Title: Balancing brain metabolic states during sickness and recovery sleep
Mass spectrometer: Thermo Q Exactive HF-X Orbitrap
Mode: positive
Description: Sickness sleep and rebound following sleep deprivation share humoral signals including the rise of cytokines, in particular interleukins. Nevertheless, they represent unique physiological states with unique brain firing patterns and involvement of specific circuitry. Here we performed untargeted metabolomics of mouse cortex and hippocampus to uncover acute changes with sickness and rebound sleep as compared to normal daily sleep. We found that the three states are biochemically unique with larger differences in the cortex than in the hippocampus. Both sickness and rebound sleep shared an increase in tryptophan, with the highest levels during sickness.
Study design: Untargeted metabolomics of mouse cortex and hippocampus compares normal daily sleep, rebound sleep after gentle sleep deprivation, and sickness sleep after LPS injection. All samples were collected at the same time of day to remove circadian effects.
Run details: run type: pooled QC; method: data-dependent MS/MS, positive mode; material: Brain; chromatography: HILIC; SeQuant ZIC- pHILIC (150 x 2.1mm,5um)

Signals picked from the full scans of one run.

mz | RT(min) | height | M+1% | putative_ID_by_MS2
74.0963 | 0.09 | 1.9e7 | - |
114.0912 | 0.19 | 8.5e6 | - | C6H12NO+
74.0963 | 0.22 | 1.7e7 | - |
74.0963 | 0.25 | 1.8e7 | - |
124.0869 | 0.30 | 8.6e6 | - |
124.0869 | 0.37 | 9.7e6 | - |
74.0963 | 0.40 | 1.8e7 | - |
114.0913 | 0.43 | 8.7e6 | - | C6H12NO+
114.0913 | 0.47 | 8.1e6 | - | C6H12NO+
74.0963 | 0.49 | 1.9e7 | - |
74.0963 | 0.54 | 1.4e7 | - |
124.0869 | 0.56 | 9.0e6 | - |
74.0963 | 0.72 | 1.5e7 | - |
128.1069 | 0.73 | 8.9e6 | - | C7H14NO+
74.0963 | 0.84 | 1.6e7 | - |
128.1069 | 0.84 | 8.8e6 | - | C7H14NO+
128.1069 | 0.89 | 8.0e6 | - | C7H14NO+
74.0964 | 0.91 | 1.3e7 | - |
74.0963 | 0.97 | 1.6e7 | - |
114.0913 | 1.01 | 8.8e6 | - | C6H12NO+
74.0963 | 1.03 | 1.4e7 | - |
212.0949 | 1.06 | 3.2e7 | - |
124.0868 | 1.06 | 9.9e6 | - |
74.0963 | 1.07 | 1.4e7 | - |
128.1069 | 1.10 | 8.9e6 | - | C7H14NO+
124.0869 | 1.11 | 9.1e6 | - |
74.0963 | 1.19 | 1.2e7 | - |
836.5425 | 1.28 | 1.3e7 | 52 |
764.5212 | 1.35 | 8.4e6 | 48 | PE 38:6, C43H74NO8P [M+H]+
792.5525 | 1.35 | 8.2e6 | 50 | PE 40:6, C45H78NO8P [M+H]+
748.5264 | 1.35 | 7.9e6 | 52 |
742.4990 | 1.38 | 7.0e7 | 49 |
473.1913 | 1.38 | 4.7e7 | 26 |
682.3622 | 1.38 | 1.7e7 | 39 |
307.1284 | 1.38 | 1.7e7 | 15 |
529.2538 | 1.38 | 1.0e7 | 29 |
714.4677 | 1.39 | 2.9e8 | 46 |
637.3045 | 1.39 | 2.6e7 | 33 |
654.3310 | 1.39 | 1.8e7 | 40 |
79.3837 | 1.39 | 8.7e6 | - |
730.4626 | 1.40 | 1.1e7 | 48 | C40H64N3O9+
371.1007 | 1.42 | 1.2e7 | 22 |
223.0634 | 1.42 | 9.5e6 | - |
834.5995 | 1.45 | 7.3e6 | 56 | PC 40:6, C48H84NO8P [M+H]+
451.3176 | 1.47 | 3.7e7 | 27 |
810.5995 | 1.47 | 1.8e7 | 54 | C44H86NNaO8P+
788.6154 | 1.47 | 1.5e7 | - | PC 36:1, C44H86NO8P [M+H]+
782.5680 | 1.48 | 4.6e7 | 46 |
806.5680 | 1.48 | 3.6e7 | 52 | PC 38:6, C46H80NO8P [M+H]+
808.5847 | 1.48 | 1.1e7 | - |
760.5838 | 1.49 | 1.7e8 | 44 | PC 34:1, C42H82NO8P [M+H]+
325.3208 | 1.49 | 3.4e7 | 23 | C20H41N2O+
298.2736 | 1.49 | 2.9e7 | - | C18H36NO2+
734.5686 | 1.49 | 1.5e7 | 57 |
732.5525 | 1.49 | 1.4e7 | 51 |
71.0723 | 1.49 | 1.2e7 | - |
284.2943 | 1.51 | 1.3e9 | 20 |
415.2108 | 1.51 | 5.1e8 | 25 |
567.5814 | 1.51 | 1.0e8 | 38 |
341.3044 | 1.51 | 3.2e7 | 20 |
359.3149 | 1.51 | 2.5e7 | 21 | MG 18:0, C21H42O4 [M+H]+
376.3415 | 1.51 | 2.0e7 | - | C21H46NO4+
107.0854 | 1.51 | 1.4e7 | 9 | C8H11+
91.0541 | 1.51 | 1.2e7 | 8 |
786.5996 | 1.51 | 1.1e7 | 46 | PC 36:2, C44H84NO8P [M+H]+
758.5682 | 1.51 | 9.7e6 | 46 | PC 34:2, C42H80NO8P [M+H]+
789.6185 | 1.51 | 7.4e6 | 26 |
432.2374 | 1.52 | 2.1e8 | 27 |
460.2686 | 1.53 | 2.5e8 | 29 | C26H38NO6+
119.0854 | 1.53 | 1.1e8 | 8 |
281.1381 | 1.53 | 2.8e7 | 19 | C15H21O5+
135.0803 | 1.53 | 2.6e7 | 10 | C9H11O+
282.2789 | 1.55 | 2.4e7 | 18 |
539.5503 | 1.55 | 1.2e7 | 39 | C34H71N2O2+
71.0724 | 1.55 | 1.2e7 | - |
71.0729 | 1.55 | 9.1e6 | - |
256.2631 | 1.56 | 1.0e8 | 17 |
284.2857 | 1.56 | 8.2e6 | 17 |
284.2869 | 1.57 | 7.6e6 | 18 |
192.1148 | 1.59 | 1.1e7 | 9 | C9H19ClNO+
329.3521 | 1.59 | 1.1e7 | 22 |
488.2999 | 1.60 | 1.1e7 | - |
174.1487 | 1.64 | 1.0e7 | - | C9H20NO2+
526.2921 | 1.64 | 7.7e6 | 36 | LPE 22:6, C27H44NO7P [M+H]+
302.1957 | 1.72 | 2.9e7 | 16 |
426.3571 | 1.72 | 1.1e7 | 27 | C25H48NO4+
174.1487 | 1.74 | 6.5e7 | 8 | C9H20NO2+
124.0868 | 1.74 | 8.3e6 | - |
524.3704 | 1.75 | 2.9e7 | 27 | LPC 18:0, C26H54NO7P [M+H]+
522.3547 | 1.76 | 3.8e7 | 25 | LPC 18:1, C26H52NO7P [M+H]+
400.3415 | 1.76 | 1.4e7 | 25 | C23H46NO4+
496.3390 | 1.79 | 1.2e8 | 26 | LPC 16:0, C24H50NO7P [M+H]+
216.1956 | 1.80 | 5.0e7 | 11 |
372.3102 | 1.80 | 1.4e7 | 23 |
114.0912 | 1.80 | 8.5e6 | - |
239.1486 | 1.81 | 7.8e6 | - |
192.1593 | 1.82 | 5.2e8 | 0 | Triisopropanolamine, C9H21NO3 [M+H]+
193.1626 | 1.82 | 5.0e7 | 4 |
220.1178 | 1.82 | 3.9e7 | 8 | C9H18NO5+
266.1512 | 1.82 | 3.9e7 | 9 | C13H25KNO2+
